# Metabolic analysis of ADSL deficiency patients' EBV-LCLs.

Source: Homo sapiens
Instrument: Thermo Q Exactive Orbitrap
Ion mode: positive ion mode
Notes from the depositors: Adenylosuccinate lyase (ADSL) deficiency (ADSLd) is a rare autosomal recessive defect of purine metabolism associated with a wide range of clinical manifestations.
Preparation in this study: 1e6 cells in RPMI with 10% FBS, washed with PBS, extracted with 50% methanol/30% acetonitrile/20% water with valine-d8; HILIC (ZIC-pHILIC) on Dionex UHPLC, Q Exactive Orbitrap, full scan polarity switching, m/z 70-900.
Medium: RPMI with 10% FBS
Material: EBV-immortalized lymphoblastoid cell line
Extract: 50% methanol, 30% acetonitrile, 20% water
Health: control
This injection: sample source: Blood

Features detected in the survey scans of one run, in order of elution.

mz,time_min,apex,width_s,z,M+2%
257.933,15.94,8.3e4,10,-,-
236.113,15.96,1.3e5,361,-,-
173.081,15.96,1.3e5,140,-,-
212.063,15.96,1.0e5,62,-,-
276.196,16.00,3.2e5,370,-,-
827.755,16.00,1.5e5,17,-,-
372.186,16.00,9.4e4,126,-,-
182.081,16.00,8.9e4,113,-,-
177.055,16.02,1.4e5,334,-,-
179.107,16.02,9.6e4,131,-,-
182.118,16.02,8.4e4,48,-,-
189.135,16.04,5.4e5,14,1,-
98.984,16.04,4.2e5,11,-,-
212.087,16.04,2.0e5,28,-,-
167.107,16.04,1.3e5,126,-,-
306.254,16.10,1.1e5,34,-,-
168.066,16.10,8.5e4,90,-,-
244.118,16.13,8.6e4,114,-,-
139.050,16.15,1.4e5,106,-,-
155.082,16.15,9.8e4,132,-,-
190.098,16.17,1.0e5,113,-,-
140.071,16.19,1.1e5,22,-,-
709.648,16.19,1.0e5,10,-,-
98.984,16.21,4.2e5,12,-,-
210.170,16.21,1.2e5,375,-,-
172.133,16.21,9.7e4,130,-,-
109.101,16.21,8.2e4,206,-,-
337.899,16.25,1.3e5,17,-,-
329.012,16.30,1.3e5,13,-,-
710.507,16.30,1.1e5,20,-,-
162.984,16.32,1.3e5,248,-,-
112.087,16.34,2.3e5,291,-,-
167.082,16.34,1.3e5,36,-,-
165.068,16.34,1.0e5,164,-,-
88.076,16.36,9.1e5,141,-,-
125.071,16.36,8.6e5,130,-,-
123.040,16.36,6.2e5,257,-,-
146.165,16.36,5.0e5,252,-,-
114.055,16.36,1.5e5,167,-,-
280.164,16.38,9.7e4,99,-,-
